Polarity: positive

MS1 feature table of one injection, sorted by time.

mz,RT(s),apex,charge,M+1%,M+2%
453.405,985,8.3e1,-,-,-
700.534,985,7.7e1,-,-,-
659.501,985,7.7e1,-,-,-
853.547,985,6.0e1,-,-,-
409.348,985,5.2e1,-,-,-
803.602,985,4.8e1,-,-,-
365.283,985,4.7e1,-,-,-
680.578,985,4.5e1,-,-,-
612.528,985,1.5e2,-,-,-
617.563,985,1.2e2,-,-,-
613.509,985,1.1e2,-,-,-
616.451,985,8.5e1,-,-,-
645.597,985,8.4e1,-,-,-
541.547,985,7.7e1,-,-,-
415.292,985,7.1e1,-,-,-
691.657,985,4.9e1,-,-,-
708.692,985,3.8e1,-,-,-
619.570,986,1.3e2,-,-,-
490.428,986,1.1e2,-,-,-
635.603,986,1.1e2,-,-,-
690.665,986,1.0e2,-,-,-
497.479,986,9.4e1,-,-,-
439.381,986,8.8e1,-,-,-
838.578,986,8.5e1,-,-,-
730.451,986,8.5e1,-,-,-
809.520,986,6.2e1,-,-,-
412.372,986,5.1e1,-,-,-
417.302,986,4.8e1,-,-,-
512.400,986,1.3e2,-,-,-
668.610,986,1.1e2,-,-,-
684.594,986,9.6e1,-,-,-
794.554,986,8.6e1,-,-,-
483.452,986,8.6e1,-,-,-
655.563,986,8.1e1,-,-,-
367.306,986,6.6e1,-,-,-
412.378,986,6.3e1,-,-,-
444.346,986,5.7e1,-,-,-
600.532,987,1.4e2,-,-,-
519.451,987,1.2e2,-,-,-
477.402,987,1.1e2,-,-,-
672.615,987,1.1e2,-,-,-
802.609,987,8.4e1,-,-,-
667.545,987,7.5e1,-,-,-
394.336,987,7.4e1,-,-,-
747.557,987,7.1e1,-,-,-
542.550,987,6.9e1,-,-,-
489.328,987,6.7e1,-,-,-
419.334,987,6.1e1,-,-,-
714.671,987,5.8e1,-,-,-
402.288,987,5.2e1,-,-,-
470.359,987,3.7e1,-,-,-
432.349,987,3.6e1,-,-,-
583.578,987,1.1e2,-,-,-
557.450,987,1.1e2,-,-,-
437.377,987,9.8e1,-,-,-
732.569,987,7.1e1,-,-,-
541.438,987,7.0e1,-,-,-
625.633,987,5.7e1,-,-,-
707.475,987,5.4e1,-,-,-
382.333,987,4.7e1,-,-,-
485.482,987,4.2e1,-,-,-
705.699,987,4.1e1,-,-,-
621.591,988,1.3e2,-,-,-
640.570,988,1.2e2,-,-,-
426.391,988,8.1e1,-,-,-
460.372,988,7.6e1,-,-,-
411.357,988,7.0e1,-,-,-
392.299,988,5.3e1,-,-,-
575.403,988,5.1e1,-,-,-
927.222,988,4.4e1,-,-,-
406.339,988,4.0e1,-,-,-
511.485,988,1.2e2,-,-,-
509.476,988,1.2e2,-,-,-
686.641,988,9.1e1,-,-,-
665.646,988,7.1e1,-,-,-
765.507,988,6.1e1,-,-,-
720.591,988,4.6e1,-,-,-
378.308,988,4.1e1,-,-,-
595.577,989,1.6e2,-,-,-
509.469,989,1.4e2,-,-,-
424.369,989,1.3e2,-,-,-
335.274,989,1.2e2,-,-,-
543.439,989,1.0e2,-,-,-
645.574,989,9.8e1,-,-,-
712.611,989,9.4e1,-,-,-
515.417,989,9.2e1,-,-,-
637.619,989,8.9e1,-,-,-
422.364,989,7.7e1,-,-,-
541.433,989,6.9e1,-,-,-
651.641,989,5.7e1,-,-,-
217.105,989,5.7e1,-,-,-
381.313,989,5.7e1,-,-,-
542.439,989,1.6e2,-,-,-
702.531,989,1.5e2,-,-,-
561.497,989,1.3e2,-,-,-
527.428,989,1.1e2,-,-,-
436.385,989,8.5e1,-,-,-
541.543,989,7.5e1,-,-,-
692.686,989,7.2e1,-,-,-
405.314,989,4.1e1,-,-,-
